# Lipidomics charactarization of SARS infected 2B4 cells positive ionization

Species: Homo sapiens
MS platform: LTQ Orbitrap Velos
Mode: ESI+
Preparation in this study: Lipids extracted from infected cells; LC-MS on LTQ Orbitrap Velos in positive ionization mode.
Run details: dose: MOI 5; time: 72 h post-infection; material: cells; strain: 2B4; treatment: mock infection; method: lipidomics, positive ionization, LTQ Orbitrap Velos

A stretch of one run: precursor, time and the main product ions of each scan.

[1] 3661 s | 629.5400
264.2419 58; 267.2731 49; 271.2073 107; 289.2007 75; 341.2953 1000; 342.2995 442; 343.2783 251; 345.2607 268; 611.4562 72; 612.5281 46

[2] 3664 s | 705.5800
184.0075 1000; 185.0233 92; 579.3686 292; 687.6348 122

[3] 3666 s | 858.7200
184.0042 1000; 185.0064 171; 696.7099 786

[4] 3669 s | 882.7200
184.0017 1000; 184.9576 143; 186.0796 54; 282.9898 59; 287.0454 41; 600.5634 56; 622.5245 147; 623.5614 92; 741.7917 201; 795.6223 61; 823.6826 108; 826.6794 55; 864.4471 59; 865.5499 67

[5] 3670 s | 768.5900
184.0146 336; 627.5554 1000; 709.5147 242

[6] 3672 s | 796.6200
184.0149 1000; 185.0293 58; 459.2350 322; 523.4692 199; 537.5391 70; 551.5160 93; 613.5984 45; 615.6945 47; 616.6230 126; 634.7410 56; 655.5974 380; 737.5300 620; 738.6570 66; 753.4667 50; 778.5856 46; 779.5500 119

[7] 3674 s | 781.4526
184.0112 80; 339.9586 157; 389.3963 449; 392.2780 69; 393.2955 47; 407.4031 1000; 640.6030 70; 656.6628 137; 657.6524 84; 721.5013 155; 722.5234 142; 764.3063 347

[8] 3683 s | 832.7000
184.0222 1000; 185.0127 188; 691.6801 239

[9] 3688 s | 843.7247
184.0203 1000; 184.9127 43; 459.2498 42; 505.2543 80; 681.7377 216; 719.7490 61; 825.7605 284

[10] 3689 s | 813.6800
184.0050 1000; 207.9859 47; 474.4196 74; 475.4352 113; 627.6257 57; 628.5646 888; 754.5748 72; 755.5513 80; 795.6947 362

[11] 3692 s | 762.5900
184.0198 1000; 184.9964 273; 186.0239 102; 577.5502 288; 621.6371 208

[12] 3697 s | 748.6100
184.0041 1000; 184.9881 87; 364.2383 617; 385.2313 221; 390.2435 47; 607.5480 154; 730.5046 118

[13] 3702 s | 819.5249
184.0244 1000; 184.9987 173; 321.9584 115; 445.4718 483; 463.4297 949; 634.6131 164; 673.6863 132; 678.6709 59; 695.6736 178; 759.5779 104; 760.6077 75; 800.8051 105; 801.6858 92; 802.5518 166

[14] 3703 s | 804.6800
184.0178 1000; 184.9664 64; 605.5888 340; 619.5991 47; 663.6889 128; 745.5074 71

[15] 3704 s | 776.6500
184.0081 1000; 184.9196 74; 385.2584 173; 387.2954 60; 390.2574 170; 392.2733 544; 577.5305 83; 591.5728 342; 635.6614 109; 758.6022 122

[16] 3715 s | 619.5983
135.0376 49; 149.0421 44; 151.0833 45; 163.0885 40; 177.0962 40; 205.1647 41; 219.1655 44; 233.1911 48; 297.2419 72; 345.3278 454; 363.3438 1000; 373.4184 103; 391.3758 178; 619.5976 125

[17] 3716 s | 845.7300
184.0062 1000; 184.9883 231; 186.0343 87; 507.2518 54; 585.5992 41; 660.7156 197; 683.7545 106; 704.7126 300; 719.5404 48; 786.6246 46; 787.6395 41; 826.7762 55; 827.7259 353

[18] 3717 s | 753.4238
339.9253 148; 361.2748 507; 362.2430 282; 364.2479 219; 365.2411 119; 379.3460 782; 389.2553 55; 390.2760 147; 391.3711 51; 392.2723 1000; 393.2656 877; 612.5249 274; 694.5367 74; 697.6451 158; 709.6086 58; 710.5936 104; 735.5741 412; 736.3751 330

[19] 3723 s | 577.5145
123.0602 22; 135.1130 27; 137.1400 26; 149.0963 27; 151.1195 21; 165.1115 21; 221.1710 23; 237.2353 30; 239.1834 177; 247.1964 71; 265.2173 331; 266.2390 14; 267.2208 19; 313.2916 18; 321.2697 116; 341.3085 14; 503.5210 74; 521.5288 16; 559.5945 30; 568.9619 17; 577.5210 1000

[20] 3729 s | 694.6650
184.0304 313; 185.0939 132; 309.3020 84; 311.2578 87; 570.7136 62; 571.6046 207; 638.3981 43; 676.7474 1000; 677.7325 86

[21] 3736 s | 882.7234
183.9933 698; 184.9354 96; 197.0148 1000; 237.0549 71; 283.0247 57; 545.5538 55; 599.5129 61; 613.6750 49; 621.5752 53; 622.5307 140; 623.5850 57; 681.6405 355; 741.7399 129; 795.6085 63; 823.6208 101; 864.6934 61; 865.7179 657

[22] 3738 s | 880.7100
184.0006 1000; 579.6240 73; 594.5773 53; 607.5629 51; 621.6144 53; 739.7652 59; 820.6336 41; 821.6683 242

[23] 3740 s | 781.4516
183.9872 149; 340.0166 130; 389.3607 408; 390.2715 97; 392.2845 199; 393.2509 130; 407.3959 1000; 420.3210 94; 421.3887 127; 598.5301 61; 626.5604 41; 627.5169 114; 640.5956 244; 656.7515 109; 657.6821 112; 721.4843 240; 722.4948 353; 723.4926 61; 737.6359 46; 746.6765 61; 762.7629 43; 763.7978 201; 764.4880 281

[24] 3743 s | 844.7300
184.0090 1000; 184.9917 86; 659.6179 60; 703.6866 149; 825.7686 131; 826.7909 253

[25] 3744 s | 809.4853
183.9813 213; 339.9191 106; 417.3773 418; 435.3926 1000; 749.4948 268; 750.4977 184; 791.8186 56; 792.4518 164

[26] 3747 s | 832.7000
184.0249 1000; 185.0087 226; 691.6887 163; 706.5566 40; 773.5470 59; 832.7063 42

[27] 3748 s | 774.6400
184.0213 1000; 184.9242 51; 385.2626 50; 390.2556 142; 633.6343 130; 731.5098 72

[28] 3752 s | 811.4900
184.0131 358; 340.0040 107; 341.0891 54; 341.9789 122; 417.4371 431; 418.4413 283; 419.4406 420; 435.4345 985; 436.4451 669; 437.4603 1000; 537.4872 73; 538.6068 47; 551.6005 40; 626.5375 64; 627.5914 53; 630.6216 405; 631.6484 276; 632.7719 45; 648.6359 199; 649.7101 130; 751.5620 370; 752.5740 213; 793.8353 200; 794.5065 350

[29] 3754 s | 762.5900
184.0138 1000; 184.9825 263; 185.9913 106; 577.5519 242; 621.6065 86

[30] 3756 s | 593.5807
113.0939 95; 127.0253 142; 141.0506 250; 155.0960 240; 169.1161 190; 183.1182 295; 197.1652 303; 211.2320 271; 221.2403 43; 225.1885 224; 239.1661 232; 257.2759 79; 281.2402 636; 297.3089 420; 309.2809 213; 310.2747 60; 313.3232 44; 319.3125 482; 327.3489 76; 337.3124 1000; 575.4476 115; 576.4623 59; 585.0327 328

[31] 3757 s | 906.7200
184.0149 1000; 594.4805 85; 605.6639 100; 607.6237 47; 646.5283 90; 647.6354 46; 770.8182 75; 821.5698 44; 824.7203 63; 847.8018 102; 889.0219 54; 889.8906 89

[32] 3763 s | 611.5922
267.0458 71; 269.2507 67; 281.1122 149; 282.1073 60; 283.2346 243; 284.2736 66; 289.3441 51; 299.3462 56; 307.3224 263; 311.3235 50; 313.2253 138; 325.2512 41; 327.3067 43; 339.3308 98; 340.3765 47; 355.0356 827; 356.1039 1000; 357.0259 516; 371.0441 59; 372.1093 69; 555.5115 77; 579.2168 45; 593.5537 982; 594.3643 234; 595.0826 164; 596.0838 87

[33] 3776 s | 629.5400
267.2049 51; 271.1931 100; 289.1961 67; 341.2549 1000; 342.2601 400; 343.2660 253; 345.2223 248; 611.4406 44; 629.5491 323

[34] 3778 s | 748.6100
184.0235 1000; 184.9880 120; 364.2451 839; 385.2526 319; 390.2783 61; 563.6553 50; 607.5959 167; 730.5895 162

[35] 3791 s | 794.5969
183.9969 1000; 264.2925 48; 457.2581 53; 459.3112 42; 521.5187 80; 522.5643 54; 523.4382 171; 549.5479 49; 614.7520 129; 648.7379 60; 653.5816 735; 670.6884 111; 735.5682 551; 776.6735 48; 777.6187 44

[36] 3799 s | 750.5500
184.0063 83; 359.2386 62; 361.2226 164; 364.2299 1000; 365.2320 84; 387.2601 420; 390.2664 646; 392.2565 234; 609.5350 211; 626.5938 72; 707.5733 42; 732.5564 319

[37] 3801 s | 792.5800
184.0318 657; 493.4561 43; 521.5040 392; 535.5311 67; 547.5400 67; 549.5226 121; 605.6260 100; 606.5986 134; 607.5992 708; 651.5908 1000; 733.5717 147; 774.4779 45; 775.6425 54

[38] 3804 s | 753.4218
339.9898 87; 361.3602 392; 362.3180 344; 364.2303 226; 365.3400 156; 379.3477 479; 389.3479 85; 390.2775 110; 392.2703 1000; 393.2765 998; 468.4337 43; 482.5308 51; 508.5849 47; 550.5318 45; 578.6597 48; 612.5499 395; 694.6542 79; 710.5367 113; 735.6919 443; 736.5079 180

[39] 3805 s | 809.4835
184.0265 265; 339.9850 131; 417.4475 456; 435.4576 1000; 625.6216 85; 626.5464 53; 628.7037 46; 684.7374 119; 685.7056 63; 749.5579 587; 750.5634 444; 791.9157 62; 792.5246 194

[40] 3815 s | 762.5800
184.0314 1000; 185.0017 259; 186.0022 104; 577.5468 292; 621.6289 57
